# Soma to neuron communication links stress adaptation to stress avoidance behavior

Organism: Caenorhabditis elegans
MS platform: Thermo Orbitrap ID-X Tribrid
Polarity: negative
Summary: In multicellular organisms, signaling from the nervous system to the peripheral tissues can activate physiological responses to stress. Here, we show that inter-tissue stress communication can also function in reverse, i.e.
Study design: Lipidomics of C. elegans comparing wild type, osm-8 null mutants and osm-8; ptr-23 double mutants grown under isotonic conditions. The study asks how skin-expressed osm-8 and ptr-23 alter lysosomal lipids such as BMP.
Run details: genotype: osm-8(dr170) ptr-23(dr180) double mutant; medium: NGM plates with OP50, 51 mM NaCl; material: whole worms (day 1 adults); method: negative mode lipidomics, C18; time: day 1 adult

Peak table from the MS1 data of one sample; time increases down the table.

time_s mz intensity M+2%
718 439.379 4.1e4 -
718 273.979 4.1e4 -
720 796.510 7.1e4 -
720 497.348 4.3e4 -
720 305.124 4.2e4 -
721 808.549 1.8e5 -
721 950.609 1.6e5 -
723 515.322 5.4e4 -
723 415.306 5.0e4 -
723 471.296 4.8e4 -
723 871.581 4.4e4 -
723 478.237 4.0e4 -
723 503.213 4.0e4 -
723 301.093 3.9e4 -
724 778.539 5.8e4 -
724 476.258 5.6e4 -
724 427.270 5.6e4 -
726 822.526 1.6e5 -
726 603.448 8.3e4 -
726 962.609 7.8e4 -
726 460.263 4.4e4 -
726 559.276 4.3e4 -
728 260.122 1.1e5 -
728 311.114 5.5e4 -
728 376.169 5.5e4 -
728 258.143 4.3e4 -
728 513.307 4.2e4 -
729 295.155 4.7e4 -
731 764.523 1.8e5 -
731 491.213 4.3e4 -
732 855.594 1.5e5 -
732 334.159 5.0e4 -
732 780.553 4.7e4 -
732 437.239 4.3e4 -
734 772.549 5.2e4 -
734 784.511 4.7e4 -
735 886.578 9.8e4 -
735 700.373 9.8e4 -
735 337.236 4.0e4 -
737 361.223 1.3e5 -
737 796.511 8.8e4 -
737 302.169 3.9e4 -
738 645.295 1.1e5 -
738 892.606 9.7e4 -
738 705.316 9.7e4 -
738 748.528 5.9e4 -
740 1486.085 1.2e5 60
740 914.600 6.5e4 -
740 751.528 6.4e4 -
740 416.200 4.0e4 -
740 474.242 4.0e4 -
740 281.103 3.9e4 -
741 784.549 2.6e5 -
741 758.533 1.1e5 -
741 830.549 6.0e4 -
741 529.302 5.5e4 -
741 273.979 5.2e4 -
741 834.568 4.9e4 -
741 281.176 4.5e4 -
741 537.346 4.2e4 -
743 788.544 1.5e5 -
743 289.166 8.6e4 -
743 483.369 5.1e4 -
743 270.252 4.3e4 -
743 253.181 3.9e4 -
744 816.575 1.6e5 -
744 850.558 6.6e4 -
744 471.296 5.1e4 -
744 371.134 3.9e4 -
746 657.531 8.9e4 -
746 815.619 7.9e4 -
746 733.562 4.7e4 -
746 376.205 4.2e4 -
746 254.220 4.1e4 -
747 794.569 1.0e5 -
747 443.410 9.2e4 -
747 833.565 9.1e4 -
747 806.547 6.7e4 -
747 787.549 5.8e4 -
747 270.215 4.5e4 -
747 477.307 4.0e4 -
749 767.603 2.8e5 -
749 894.622 2.0e5 -
749 760.527 9.3e4 -
749 761.532 8.6e4 -
749 676.491 7.9e4 -
749 499.327 5.1e4 -
749 416.237 4.8e4 -
749 870.613 4.6e4 -
749 411.238 4.0e4 -
750 345.228 1.1e5 -
750 295.119 6.7e4 -
750 810.561 4.5e4 -
750 543.281 4.2e4 -
752 313.078 2.1e5 -
752 723.520 1.7e5 -
752 826.559 1.1e5 -
752 297.047 7.3e4 -
752 563.307 5.5e4 -
752 353.306 5.1e4 -
752 405.249 5.0e4 -
752 439.379 4.4e4 -
752 367.176 4.3e4 -
752 605.318 4.3e4 -
752 577.323 4.2e4 -
752 543.317 4.1e4 -
752 476.258 4.0e4 -
752 411.275 4.0e4 -
752 557.333 3.9e4 -
753 842.590 3.0e5 -
753 401.254 8.3e4 -
753 485.312 5.4e4 -
753 474.287 4.9e4 -
753 301.093 4.8e4 -
753 491.213 4.2e4 -
755 808.549 3.4e5 -
755 443.247 2.8e5 -
755 863.564 1.2e5 -
755 792.575 1.2e5 -
755 701.512 9.3e4 -
755 756.552 5.8e4 -
755 700.479 4.8e4 -
755 455.374 4.3e4 -
755 399.311 4.1e4 -
756 709.551 3.0e5 -
756 377.218 1.1e5 -
756 864.611 9.8e4 -
756 409.296 4.6e4 -
756 827.518 4.4e4 -
756 587.307 4.4e4 -
756 455.301 4.2e4 -
756 603.338 4.0e4 -
758 820.616 9.5e4 -
758 575.271 4.4e4 -
758 402.221 4.2e4 -
758 281.176 4.2e4 -
759 798.564 1.2e5 -
759 395.192 6.3e4 -
761 713.512 7.8e4 -
761 274.138 7.8e4 -
761 393.213 6.2e4 -
761 289.993 5.1e4 -
761 866.591 4.3e4 -
761 543.354 4.1e4 -
763 962.609 2.0e5 -
763 822.527 5.7e4 -
763 883.582 5.4e4 -
764 313.202 8.1e4 -
764 507.281 4.0e4 -
764 376.206 4.0e4 -
766 786.564 1.3e5 -
766 349.186 4.5e4 -
766 603.302 4.3e4 -
767 848.541 1.1e5 -
769 543.463 2.3e5 -
769 365.267 6.9e4 -
769 647.489 4.8e4 -
770 894.622 1.7e5 -
772 788.544 3.0e5 -
772 722.512 1.3e5 -
772 551.307 4.7e4 -
772 290.133 4.5e4 -
772 393.176 4.5e4 -
772 461.312 3.9e4 -
773 810.526 2.5e5 -
773 950.609 5.0e4 -
773 473.400 4.8e4 -
773 437.239 4.4e4 -
775 690.552 3.3e5 -
775 407.192 1.1e5 -
775 773.614 8.2e4 -
775 474.242 3.9e4 -
776 705.316 1.8e5 -
776 663.533 1.5e5 -
776 645.295 1.3e5 -
776 769.580 1.2e5 -
776 748.528 7.4e4 -
776 760.549 6.8e4 -
776 449.361 4.6e4 -
776 772.510 4.4e4 -
776 297.098 4.3e4 -
776 295.155 4.1e4 -
776 481.229 3.9e4 -
778 850.596 1.8e5 -
778 815.661 1.8e5 -
778 736.528 1.6e5 -
779 760.528 1.6e5 -
779 284.122 4.6e4 -
779 337.236 3.9e4 -
781 819.622 3.2e5 -
781 938.609 2.3e5 -
781 792.575 1.6e5 -
781 742.539 8.5e4 -
781 771.517 6.3e4 -
781 859.581 6.2e4 -
781 415.161 5.5e4 -
781 646.297 5.0e4 -
781 353.306 4.3e4 -
781 577.286 4.2e4 -
782 900.593 7.4e4 -
782 589.359 4.1e4 -
782 479.249 4.0e4 -
784 784.513 1.0e5 -
784 746.533 8.7e4 -
784 415.270 6.8e4 -
784 609.473 6.1e4 -
784 261.171 5.2e4 -
784 362.190 4.3e4 -
784 389.145 4.3e4 -
785 363.202 1.3e5 -
785 460.263 4.2e4 -
787 772.549 1.7e5 -
787 1488.101 1.0e5 -
787 780.554 8.1e4 -
787 881.610 5.9e4 -
787 476.258 4.1e4 -
787 513.307 4.0e4 -
788 495.478 2.1e5 -
788 806.570 6.6e4 -
788 770.568 5.1e4 -
788 258.143 4.8e4 -
788 311.113 4.8e4 -
788 543.317 4.5e4 -
790 844.553 6.2e4 -
791 439.306 4.4e4 -
791 381.301 4.0e4 -
793 706.318 9.1e4 -
793 545.333 4.8e4 -
793 483.332 4.2e4 -
793 537.346 3.9e4 -
795 718.314 1.9e5 -
795 446.247 4.4e4 -
796 926.609 3.3e5 14
796 699.578 1.7e5 -
796 673.504 1.4e5 -
796 847.581 7.6e4 -
798 527.504 2.1e5 -
798 685.504 1.5e5 -
798 469.317 5.5e4 -
798 485.312 4.6e4 -
798 383.316 4.0e4 -
799 859.650 2.1e5 -
799 327.181 1.3e5 -
799 453.358 4.4e4 -
801 822.526 7.2e4 -
801 478.237 4.5e4 -
801 344.179 4.4e4 -
802 690.507 3.0e5 -
802 725.528 1.9e5 -
802 1008.612 4.8e4 -
804 619.443 8.3e4 -
804 274.101 5.2e4 -
804 297.098 4.0e4 -
805 851.648 2.7e5 -
805 449.361 2.3e5 -
805 448.227 4.1e4 -
807 457.426 3.3e5 -
807 543.463 5.2e4 -
808 762.544 3.2e5 -
808 852.611 2.5e5 21
808 727.528 2.5e5 -
808 894.622 1.7e5 -
808 860.541 1.3e5 -
808 845.635 4.5e4 -
810 635.489 8.0e4 -
811 577.481 7.5e4 -
811 798.564 5.0e4 -
813 772.549 2.7e5 -
813 437.306 2.0e5 -
813 596.526 1.7e5 -
813 736.528 1.5e5 -
813 782.570 1.3e5 -
813 698.512 1.0e5 -
813 674.509 9.3e4 -
813 792.554 7.0e4 -
813 337.236 4.8e4 -
814 729.625 1.6e5 -
814 836.542 1.1e5 -
816 906.622 1.9e5 -
816 810.565 1.9e5 -
816 744.555 7.7e4 -
816 900.594 4.4e4 -
816 537.346 3.9e4 -
817 628.552 2.9e5 -
817 848.541 1.2e5 -
819 770.570 2.2e5 -
819 847.580 4.1e4 -
820 776.580 1.9e5 -
820 723.520 1.9e5 -
820 710.314 1.5e5 -
820 713.288 1.4e5 -
820 453.431 9.8e4 -
820 952.624 9.3e4 -
820 830.591 4.9e4 -
822 626.536 2.9e5 -
823 774.544 1.7e5 -
823 762.543 1.3e5 -
823 566.515 1.2e5 -
823 712.526 4.9e4 -
825 964.625 1.9e5 -
825 261.171 4.8e4 -
825 509.260 4.6e4 -
825 253.181 4.3e4 -
825 497.384 4.1e4 -
825 543.317 4.0e4 -
827 254.220 4.3e4 -
827 517.229 3.9e4 -
828 690.507 3.1e5 -
828 939.664 1.8e5 -
828 1499.067 9.7e4 -
828 429.285 5.9e4 -
828 443.301 5.5e4 -
828 411.202 5.2e4 -
828 477.306 4.6e4 -
828 415.306 4.6e4 -
828 474.242 4.2e4 -
828 281.176 4.2e4 -
828 573.328 4.1e4 -
828 411.275 4.0e4 -
830 830.531 3.2e5 14
830 1467.063 9.6e4 -
830 485.239 7.0e4 -
830 353.306 5.9e4 -
830 369.228 5.6e4 -
830 404.200 5.3e4 -
830 483.332 4.7e4 -
830 483.369 4.4e4 -
830 551.271 4.1e4 -
831 699.520 2.9e5 -
831 662.511 1.2e5 -
831 503.286 1.1e5 -
831 811.629 7.7e4 -
831 591.302 7.0e4 -
831 519.317 6.5e4 -
831 711.520 6.0e4 -
831 455.337 5.9e4 -
831 559.276 5.0e4 -
831 543.281 4.9e4 -
831 297.098 4.7e4 -
831 323.150 4.5e4 -
831 289.998 4.5e4 -
831 371.134 4.3e4 -
831 416.200 4.1e4 -
833 475.254 1.8e5 -
833 401.218 1.7e5 -
833 519.281 1.5e5 -
833 359.207 1.4e5 -
833 501.307 7.8e4 -
833 545.297 6.8e4 -
833 587.307 5.4e4 -
833 563.307 4.7e4 -
833 513.306 4.5e4 -
833 471.332 4.3e4 -
833 383.316 4.0e4 -
833 455.301 3.9e4 -
834 545.457 1.8e5 -
834 405.176 1.4e5 -
834 385.186 1.3e5 -
834 629.500 1.2e5 -
834 353.269 8.5e4 -
834 383.244 8.5e4 -
834 353.197 7.5e4 -
834 1434.053 6.6e4 -
834 427.270 6.2e4 -
834 295.228 6.0e4 -
834 267.160 5.9e4 -
834 573.291 5.5e4 -
834 437.239 4.8e4 -
834 415.161 4.6e4 -
834 545.333 4.3e4 -
834 557.296 4.2e4 -
834 416.022 4.0e4 -
836 824.541 3.5e5 -
836 1460.070 2.3e5 43
836 1486.085 2.3e5 59
836 798.526 1.5e5 -
836 531.317 8.4e4 -
836 371.244 7.4e4 -
836 346.159 5.6e4 -
836 800.580 5.3e4 -
836 257.212 5.1e4 -
836 507.281 4.8e4 -
836 485.312 4.3e4 -
836 543.354 4.2e4 -
836 469.244 3.9e4 -
837 774.565 2.3e5 -
837 345.192 1.4e5 -
837 798.564 1.3e5 -
837 461.275 1.0e5 -
837 1490.116 9.8e4 -
837 589.323 5.7e4 -
837 471.296 5.6e4 -
837 802.559 5.2e4 -
837 376.206 4.8e4 -
837 453.358 4.6e4 -
837 353.233 4.5e4 -
837 461.312 4.0e4 -
837 345.119 4.0e4 -
839 803.627 1.5e5 -
839 914.609 1.3e5 -
